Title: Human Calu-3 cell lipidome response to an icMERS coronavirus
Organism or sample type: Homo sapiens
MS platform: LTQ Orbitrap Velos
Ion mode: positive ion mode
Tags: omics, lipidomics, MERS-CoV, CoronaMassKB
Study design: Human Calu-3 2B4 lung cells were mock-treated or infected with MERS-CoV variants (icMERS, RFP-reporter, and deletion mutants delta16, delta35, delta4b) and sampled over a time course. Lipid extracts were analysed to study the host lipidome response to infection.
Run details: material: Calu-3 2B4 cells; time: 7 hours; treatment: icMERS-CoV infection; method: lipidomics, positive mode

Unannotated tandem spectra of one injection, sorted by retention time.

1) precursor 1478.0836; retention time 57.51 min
strong (>30%): 732.776 733.731 746.700 747.713
medium (5-30%): 734.657 760.734 761.772 776.725 777.724 916.023 916.819 930.858
weak (<5%): 718.832 744.839

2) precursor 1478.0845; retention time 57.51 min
strong (>30%): 732.619 746.637
medium (5-30%): 392.285 734.670 760.677 776.595 915.644 1419.085
weak (<5%): 385.378

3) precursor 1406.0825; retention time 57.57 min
strong (>30%): 364.277 702.628 703.652 704.638
medium (5-30%): 339.321 340.315 365.315 561.628 562.616 563.740 924.889 925.983 926.909
weak (<5%): 366.293 684.678

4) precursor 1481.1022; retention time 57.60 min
strong (>30%): 720.752 734.551 735.655 746.682 747.696
medium (5-30%): 721.734 748.838 749.726 760.687 761.753 777.616 778.769 916.788 918.771 929.875 1422.385
weak (<5%): 762.809

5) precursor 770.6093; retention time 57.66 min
strong (>30%): 183.978 629.586
medium (5-30%): 710.600 711.555

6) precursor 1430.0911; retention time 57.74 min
strong (>30%): 390.313 702.612 728.595 950.827
medium (5-30%): 339.306 364.287 561.603 587.611
weak (<5%): 710.666

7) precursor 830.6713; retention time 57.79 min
strong (>30%): 184.049 631.740 645.665 668.769 771.762 772.764
medium (5-30%): 631.015 689.750 748.590 787.722 812.777
weak (<5%): 185.003 646.358 650.821

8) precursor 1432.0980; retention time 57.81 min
strong (>30%): 390.307 563.634 702.626 703.668 704.656 728.692 729.687 730.693 951.950 952.903
medium (5-30%): 339.292 340.288 364.330 365.366 391.322 561.664 587.626 588.746

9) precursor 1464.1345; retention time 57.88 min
strong (>30%): 718.657 746.760
medium (5-30%): 719.385 720.727 732.804 734.730 744.719 760.766 901.806 903.878 968.557 1405.487
weak (<5%): 758.872 772.799 929.858 1187.752

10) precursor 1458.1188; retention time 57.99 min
strong (>30%): 390.263 391.272 728.672 729.623 730.589
medium (5-30%): 339.282 340.265 392.365 564.579 587.601 588.591 589.597 704.590 705.606 753.646 754.612 977.903 978.840

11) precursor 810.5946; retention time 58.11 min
strong (>30%): 146.982 184.074 605.552 627.534
medium (5-30%): 606.555 628.537 751.526 752.530 810.600
weak (<5%): 467.255

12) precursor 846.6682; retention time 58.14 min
strong (>30%): 787.728 788.742
medium (5-30%): 184.048 661.779 705.705 786.665
